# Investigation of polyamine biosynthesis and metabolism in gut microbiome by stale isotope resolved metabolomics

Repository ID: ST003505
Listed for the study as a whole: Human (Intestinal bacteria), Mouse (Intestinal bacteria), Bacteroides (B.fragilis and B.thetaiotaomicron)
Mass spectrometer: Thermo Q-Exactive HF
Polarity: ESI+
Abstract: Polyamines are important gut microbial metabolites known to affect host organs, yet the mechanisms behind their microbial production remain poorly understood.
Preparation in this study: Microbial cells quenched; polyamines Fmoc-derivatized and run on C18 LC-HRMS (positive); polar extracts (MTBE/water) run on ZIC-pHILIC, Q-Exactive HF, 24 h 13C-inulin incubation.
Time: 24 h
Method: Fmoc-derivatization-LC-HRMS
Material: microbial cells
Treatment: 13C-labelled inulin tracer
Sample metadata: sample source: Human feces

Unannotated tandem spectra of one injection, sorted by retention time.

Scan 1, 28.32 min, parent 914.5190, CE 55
167.1906  999
130.1130  943
230.2216  942
232.2065  939
121.1397  857
64.0027  846
108.9654  844

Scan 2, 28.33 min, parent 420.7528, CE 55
254.8108  999
338.9707  991
276.3049  915
56.9709  880
92.0882  873
52.9678  841
60.0832  767

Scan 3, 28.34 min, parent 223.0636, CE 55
114.7198  999
205.3738  995
151.9852  940
115.6730  886
67.6640  769
55.5802  755
56.3612  694

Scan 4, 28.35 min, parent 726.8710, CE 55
602.1232  999
495.6306  888
418.0858  845
63.1132  802
100.1781  759
263.6886  759
65.0657  719

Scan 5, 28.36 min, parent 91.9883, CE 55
75.0982  999
89.9696  990
63.0139  863
51.1533  862

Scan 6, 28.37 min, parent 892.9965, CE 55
96.0850  999
696.9711  898
187.9401  879
98.0530  747
108.9891  717

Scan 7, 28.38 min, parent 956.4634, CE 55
246.2052  999
495.0088  839
899.2314  769
308.3190  695
226.2520  680

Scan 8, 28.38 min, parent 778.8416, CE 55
757.2866  999
602.7925  921
120.1457  891
243.2224  844
157.8726  826
73.0324  797

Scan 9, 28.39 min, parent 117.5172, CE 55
84.7719  999
63.7967  960
71.0651  899
85.3134  891
52.2144  846
50.7802  756

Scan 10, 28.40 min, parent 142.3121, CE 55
68.4816  999
69.8788  986
118.2061  966
70.9480  904
89.5005  878

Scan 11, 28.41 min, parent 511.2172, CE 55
288.7701  999
83.8392  914
335.9705  892
179.3574  821
172.8359  796
165.7630  759
51.8177  698
56.8829  651

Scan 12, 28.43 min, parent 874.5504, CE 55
627.4553  999
597.7673  957
220.0528  883
115.1145  827
370.4129  758
